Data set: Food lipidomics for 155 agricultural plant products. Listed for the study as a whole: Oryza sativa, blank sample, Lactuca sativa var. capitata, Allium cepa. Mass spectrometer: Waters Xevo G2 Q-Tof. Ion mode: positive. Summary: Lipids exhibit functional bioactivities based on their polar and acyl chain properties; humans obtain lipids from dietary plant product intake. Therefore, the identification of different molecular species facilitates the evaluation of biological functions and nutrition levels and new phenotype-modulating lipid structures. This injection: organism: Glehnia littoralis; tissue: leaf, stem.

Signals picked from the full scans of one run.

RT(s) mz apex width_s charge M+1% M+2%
610 989.926 7.5e2 4 1 48 -
610 860.823 7.5e2 4 - - -
610 861.819 6.8e2 2 - - -
610 979.934 5.4e2 6 - - -
610 1013.917 5.3e2 3 - - -
610 848.824 5.0e2 4 - - -
610 139.124 4.0e2 10 - - -
610 982.899 3.8e2 5 - - -
610 118.086 2.6e2 6 - - -
610 929.889 7.3e2 2 - - -
610 858.817 7.1e2 7 - - -
610 1232.047 6.5e2 8 - - -
610 427.376 6.1e2 2 - - -
610 1197.083 5.0e2 7 - - -
610 338.339 3.6e2 7 - - -
610 987.907 1.3e3 3 - - -
610 872.825 5.4e2 3 1 80 -
610 954.869 4.4e2 3 - - -
610 125.110 4.2e2 2 - - -
610 1234.029 3.3e2 4 1 93 -
610 114.092 3.0e2 4 - - -
610 1197.065 2.8e2 5 - - -
611 183.153 5.1e2 7 - - -
611 1027.918 3.9e2 4 - - -
611 207.162 3.0e2 3 - - -
612 188.959 1.0e3 4 - - -
612 409.385 9.0e2 7 - - -
612 949.889 6.4e2 6 - - -
612 989.903 5.5e2 4 - - -
612 575.493 4.8e2 6 - - -
612 1045.958 4.3e2 13 1 71 -
612 930.849 6.9e2 2 - - -
612 183.145 5.2e2 4 - - -
612 1089.951 2.8e2 5 - - -
613 409.379 7.9e2 7 - - -
613 190.957 7.4e2 3 - - -
613 630.610 7.4e2 9 - - -
613 429.372 4.7e2 3 - - -
613 691.511 2.7e2 7 - - -
613 1048.901 1.2e3 9 1 79 -
613 836.799 6.2e2 9 - - -
613 979.888 5.0e2 4 - - -
613 167.031 4.6e2 12 - - -
613 1004.914 3.6e2 8 - - -
613 155.120 3.6e2 13 - - -
613 899.868 3.3e2 3 - - -
613 795.770 2.7e2 5 - - -
614 976.731 7.1e2 8 - - -
614 872.816 6.6e2 4 - - -
614 899.825 6.4e2 2 - - -
614 836.836 6.4e2 4 - - -
614 898.838 5.9e2 3 - - -
614 901.850 5.9e2 4 - - -
614 631.592 5.0e2 7 - - -
614 1059.965 3.0e2 4 - - -
614 972.893 2.0e3 6 1 85 -
614 613.568 1.6e3 5 1 43 -
614 915.867 1.2e3 7 1 17 -
614 909.858 9.8e2 5 - - -
614 942.877 6.6e2 8 - - -
614 859.811 5.6e2 2 - - -
614 871.564 5.3e2 5 1 75 -
614 1002.935 4.3e2 5 1 85 -
614 837.820 4.1e2 6 - - -
614 690.508 3.4e2 8 - - -
615 977.903 1.8e3 7 - - -
615 939.868 1.4e3 7 - - -
615 630.601 1.2e3 9 - - -
615 951.836 1.1e3 8 - - -
615 891.791 1.0e3 7 - - -
615 1062.947 3.3e2 3 - - -
615 907.761 3.0e2 4 - - -
615 747.592 2.7e2 6 - - -
615 991.879 2.6e2 5 - - -
616 908.871 9.9e2 8 - - -
616 950.832 9.5e2 9 - - -
616 953.874 6.7e2 16 - - -
616 714.494 3.1e2 6 - - -
616 952.824 3.1e2 6 - - -
616 956.870 7.3e2 4 - - -
616 614.583 4.1e2 5 - - -
616 151.128 3.4e2 6 - - -
618 1011.923 1.4e3 7 1 39 33
618 947.786 9.7e2 10 - - -
618 188.961 9.0e2 12 - - -
619 996.910 1.6e3 14 1 77 -
619 952.882 7.5e2 8 - - -
619 1014.935 4.2e2 25 - - -
619 189.166 3.3e2 4 - - -
620 1042.969 1.4e3 5 - - -
620 983.894 7.8e2 10 - - -
620 934.888 5.5e2 7 1 87 -
620 1250.090 5.4e2 4 - - -
620 207.164 3.3e2 6 - - -
621 940.876 2.0e3 8 - - -
621 183.148 6.3e2 9 - - -
621 683.644 5.7e2 7 - - -
621 980.903 3.5e2 8 - - -
621 953.887 7.7e2 6 - - -
621 171.148 5.7e2 27 - - -
621 1058.979 4.6e2 7 - - -
621 759.578 2.7e2 16 - - -
622 1042.950 1.2e3 9 - - -
622 1057.954 1.1e3 3 - - -
622 1003.881 4.2e2 4 - - -
622 1028.943 3.8e2 12 - - -
622 758.578 3.4e2 12 - - -
622 171.153 3.1e2 7 - - -
622 1547.263 3.1e2 3 - - -
622 217.202 2.8e2 8 - - -
623 1039.943 6.8e2 3 - - -
623 1019.912 5.8e2 5 - - -
623 948.807 5.4e2 6 - - -
623 927.079 4.9e2 5 - - -
623 191.181 2.9e2 10 - - -
623 118.088 2.7e2 10 - - -
623 1019.769 1.4e3 4 - - -
623 690.507 5.0e2 3 - - -
623 926.629 3.7e2 9 - - -
623 934.849 2.9e2 6 - - -
624 871.576 7.9e2 6 - - -
624 939.872 7.7e2 3 - - -
624 1020.734 4.7e2 8 - - -
624 1250.106 4.5e2 4 - - -
624 970.934 1.4e3 5 1 24 -
624 1001.920 1.2e3 9 1 93 -
624 956.905 8.9e2 4 - - -
624 1107.997 8.1e2 5 - - -
624 758.557 5.2e2 6 - - -
624 1030.933 4.2e2 5 - - -
624 1269.074 4.1e2 9 1 122 -
624 963.924 4.0e2 6 - - -
624 894.525 3.0e2 8 - - -
625 940.884 1.9e3 4 1 51 -
625 782.581 4.0e2 5 - - -
625 114.091 3.1e2 11 - - -
625 965.860 2.9e2 8 1 95 -
625 1207.051 1.5e3 3 - - -
625 1106.973 9.0e2 5 - - -
625 1058.961 8.6e2 7 - - -
625 149.025 7.5e2 11 - - -
625 898.869 4.8e2 9 - - -
625 1029.957 4.5e2 5 - - -
625 933.847 3.6e2 13 - - -
626 975.702 1.0e3 8 1 72 100
626 927.742 8.3e2 13 - - -
626 128.108 5.2e2 13 - - -
627 1207.069 1.0e3 13 - - -
627 613.578 4.4e2 3 - - -
627 1027.934 4.4e2 10 - - -
627 1108.985 4.3e2 6 - - -
627 976.727 3.7e2 5 - - -
628 1019.730 1.3e3 5 - - -
628 1002.881 3.9e2 5 - - -
629 1018.943 8.0e2 4 - - -
629 913.852 4.7e2 3 - - -
629 630.595 4.4e2 6 - - -
629 409.384 2.9e2 6 - - -
629 151.123 2.7e2 7 - - -
629 891.794 2.7e2 9 - - -
629 900.846 1.3e3 6 1 62 17
629 912.852 8.5e2 6 1 61 -
629 1028.959 5.3e2 6 - - -
629 613.568 5.2e2 2 - - -
629 892.784 4.0e2 6 - - -
629 392.289 3.9e2 7 - - -
629 1020.953 2.6e2 5 - - -
630 922.864 4.8e2 7 - - -
630 1007.942 4.5e2 3 - - -
630 1222.104 3.7e2 4 - - -
630 956.886 3.6e2 6 - - -
631 948.890 5.3e2 7 - - -
631 183.151 5.0e2 10 - - -
631 1249.090 3.6e2 7 - - -
631 171.149 5.3e2 5 - - -
631 981.929 4.3e2 8 - - -
631 994.914 3.4e2 6 - - -
632 1019.922 8.9e2 6 - - -
632 1057.777 5.2e2 3 - - -
632 716.519 3.1e2 12 - - -
632 825.853 2.8e2 9 - - -
632 1224.996 2.8e2 3 - - -
633 169.133 9.6e2 38 - - -
633 1057.943 6.7e2 9 - - -
633 1024.938 5.5e2 6 - - -
633 199.172 4.9e2 5 - - -
633 690.521 4.2e2 8 - - -
633 1007.928 1.1e3 6 1 90 -
633 940.916 7.2e2 5 - - -
633 149.935 5.7e2 3 - - -
633 1247.071 5.4e2 6 - - -
633 1021.923 3.2e2 5 - - -
633 1056.771 2.8e2 8 - - -
634 940.881 1.1e3 5 1 86 -
634 1322.217 5.5e2 3 - - -
634 183.149 4.3e2 3 - - -
634 338.338 3.0e2 3 - - -
634 1097.984 2.9e2 5 - - -
634 714.509 2.7e2 4 - - -
634 1323.257 2.7e2 5 - - -
634 1260.065 1.8e3 11 - - -
634 114.093 3.6e2 7 - - -
635 953.896 5.7e2 10 - - -
635 427.376 5.5e2 12 - - -
635 1106.978 5.4e2 8 - - -
635 1019.935 5.3e2 3 - - -
635 1263.075 4.1e2 4 - - -
635 690.500 3.6e2 2 - - -
635 1098.014 3.5e2 3 - - -
635 1046.973 2.9e2 7 - - -
636 912.867 2.1e3 5 1 44 24
636 1005.959 1.5e3 4 - - -
636 1057.985 8.0e2 9 - - -
636 1224.973 2.9e2 4 - - -
636 936.902 2.6e2 5 - - -
636 1222.048 1.4e3 9 - - -
636 125.109 4.4e2 25 - - -
636 718.756 3.3e2 4 - - -
636 968.887 1.4e3 3 - - -
636 1008.921 6.2e2 4 - - -
636 1045.966 4.6e2 8 - - -
637 1223.987 3.8e2 6 - - -
637 1053.925 3.4e2 4 - - -
637 928.888 9.7e2 3 1 62 -
637 1107.971 7.8e2 3 - - -
637 1053.952 4.9e2 3 1 91 -
638 391.283 1.6e3 24 1 24 -
638 1014.938 8.4e2 3 1 88 70
638 970.887 4.6e2 4 - - -
638 1126.041 3.0e2 2 - - -
638 170.131 1.4e3 4 - - -
638 1019.883 3.5e2 3 - - -
638 1248.052 3.2e2 4 - - -
638 1055.976 3.1e2 7 - - -
638 927.840 2.9e2 2 - - -
638 1004.956 1.3e3 2 - - -
638 1014.885 7.6e2 1 - - -
638 1148.007 2.8e2 1 - - -
639 171.147 5.3e2 3 - - -
639 690.506 4.4e2 4 - - -
639 888.851 3.7e2 2 - - -
639 1001.918 3.6e2 2 - - -
639 954.908 3.4e2 2 - - -
639 1247.097 2.9e2 4 - - -
639 979.886 1.2e3 1 - - -
639 926.882 6.0e2 2 - - -
639 1262.080 5.6e2 2 - - -
639 413.265 4.2e2 2 - - -
639 985.854 3.3e2 2 - - -
639 1367.308 2.6e2 2 - - -
639 1206.041 4.6e2 2 - - -
639 1009.914 3.4e2 1 - - -
640 940.895 8.3e2 3 - - -
640 1000.903 7.9e2 2 - - -
640 1017.951 6.4e2 2 - - -
640 392.289 4.4e2 2 - - -
640 1008.937 3.2e2 2 - - -
640 158.156 2.6e2 7 - - -
640 975.902 2.0e3 3 - - -
640 758.562 4.5e2 2 - - -
640 149.932 1.1e3 8 - - -
640 188.958 9.2e2 22 - - -
640 1004.959 8.0e2 2 - - -
640 171.151 6.0e2 3 - - -
640 207.163 3.6e2 2 - - -
640 1030.953 2.6e2 2 - - -
641 149.028 6.4e2 2 - - -
641 1321.232 5.5e2 3 1 75 -
641 128.110 4.2e2 5 - - -
641 942.898 4.0e2 2 - - -
641 896.778 2.9e2 2 - - -
641 1015.949 3.7e2 2 - - -
641 1262.096 3.6e2 1 - - -
641 1206.027 3.3e2 1 - - -
641 716.511 2.7e2 4 - - -
641 147.932 1.2e3 9 - - -
641 1000.927 1.2e3 3 - - -
641 139.122 5.2e2 2 - - -
641 871.561 5.1e2 3 - - -
641 872.578 3.6e2 3 - - -
641 155.118 3.6e2 4 - - -
641 988.906 3.6e2 3 - - -
641 1220.029 1.8e3 2 - - -
641 941.895 7.4e2 5 - - -
641 937.912 6.1e2 3 - - -
641 151.122 5.7e2 1 - - -
641 758.573 5.2e2 5 - - -
641 1016.930 5.1e2 2 - - -
641 810.760 3.7e2 2 - - -
642 1012.910 6.7e2 2 - - -
642 338.338 3.6e2 6 - - -
642 984.867 6.2e2 3 - - -
642 427.388 5.0e2 2 - - -
642 1127.045 4.3e2 2 - - -
643 149.025 1.0e3 15 - - -
643 1017.927 3.8e2 3 - - -
643 1001.935 5.4e2 8 - - -
643 1015.733 4.8e2 2 - - -
643 171.146 4.6e2 2 - - -
643 167.036 4.2e2 2 - - -
643 1018.751 9.5e2 1 - - -
643 968.905 1.1e3 11 - - -
643 1045.959 1.1e3 3 - - -
643 937.895 7.3e2 6 - - -
643 866.864 6.2e2 6 - - -
643 984.842 3.3e2 3 - - -
643 1042.970 2.8e2 2 1 66 -
644 1000.913 8.3e2 2 - - -
644 125.107 5.2e2 1 - - -
644 1017.756 4.5e2 3 - - -
644 936.854 3.6e2 3 - - -
644 111.093 8.8e2 19 - - -
644 900.850 3.9e2 2 - - -
644 158.152 3.7e2 3 - - -
644 893.512 3.6e2 2 - - -
644 716.512 3.3e2 3 - - -
644 167.028 6.5e2 2 - - -
644 690.516 4.1e2 6 - - -
644 1322.220 3.9e2 2 - - -
644 982.891 3.6e2 2 - - -
645 758.557 5.2e2 2 - - -
645 1321.253 4.0e2 4 - - -
645 137.109 2.8e2 1 - - -
645 974.882 7.9e2 2 - - -
645 129.103 5.5e2 2 - - -
645 905.886 3.1e2 2 - - -
645 1085.985 3.1e2 5 - - -
645 1057.990 6.4e2 1 - - -
645 114.093 4.3e2 3 - - -
645 1015.735 3.2e2 2 - - -
645 338.332 2.6e2 2 - - -
646 1020.898 8.1e2 5 1 58 -
646 1046.932 7.8e2 2 - - -
646 917.872 3.4e2 2 - - -
646 1128.071 9.3e2 1 1 48 -
646 1219.014 4.6e2 4 - - -
646 995.909 3.5e2 2 - - -
646 872.591 3.2e2 2 - - -
646 1022.946 3.1e2 3 - - -
646 980.883 1.4e3 3 - - -
646 1056.965 7.9e2 5 - - -
646 758.574 7.4e2 2 1 37 -
646 929.869 6.5e2 1 - - -
646 188.955 5.0e2 1 - - -
646 1057.956 4.5e2 2 - - -
646 125.106 4.0e2 7 - - -
646 1026.900 2.9e2 2 - - -
647 1045.953 2.0e3 8 - - -
647 1128.053 1.0e3 3 - - -
647 962.913 7.2e2 6 1 70 41
647 714.511 3.1e2 2 - - -
647 914.873 1.8e3 3 - - -
647 190.958 9.9e2 24 - - -
647 981.900 9.0e2 4 - - -
647 171.151 6.7e2 2 - - -
647 409.381 4.6e2 3 - - -
647 392.287 4.0e2 3 - - -
647 1019.904 8.8e2 2 - - -
647 139.122 6.5e2 1 - - -
647 1057.971 5.3e2 7 1 42 -
647 199.170 4.1e2 2 - - -
647 936.917 3.7e2 3 - - -
647 1046.808 3.1e2 2 - - -
648 147.933 1.1e3 27 - - -
648 169.136 5.2e2 6 - - -
648 1072.979 3.5e2 2 - - -
648 969.913 3.9e2 4 - - -
648 1070.962 3.4e2 4 - - -
649 128.106 3.9e2 11 - - -
649 981.943 3.8e2 4 - - -
649 129.103 3.3e2 5 - - -
649 872.560 2.6e2 3 - - -
649 1043.766 1.3e3 13 1 61 -
649 139.125 7.3e2 3 - - -
649 959.856 5.0e2 3 - - -
649 251.179 4.3e2 4 - - -
649 1086.991 4.2e2 5 - - -
649 871.584 3.8e2 5 - - -
649 183.152 3.6e2 5 - - -
649 429.371 2.8e2 10 - - -
650 982.933 1.2e3 5 - - -
650 998.957 5.1e2 6 - - -
650 1071.984 5.0e2 11 - - -
650 1024.956 5.0e2 6 - - -
650 682.640 3.6e2 5 - - -
651 1025.935 4.2e2 8 - - -
651 1047.769 4.0e2 9 - - -
651 1070.987 3.0e2 5 - - -
651 1010.962 2.6e2 4 - - -
651 1045.773 1.4e3 12 - - -
651 1026.943 9.6e2 5 1 83 29
651 1072.988 7.0e2 4 - - -
651 998.940 6.3e2 9 - - -
652 980.912 2.2e3 8 1 93 -
652 1234.067 5.0e2 6 - - -
652 969.902 4.7e2 3 - - -
652 301.214 4.0e2 4 - - -
652 171.144 3.3e2 4 - - -
653 1021.937 4.6e2 7 - - -
653 691.504 4.1e2 5 - - -
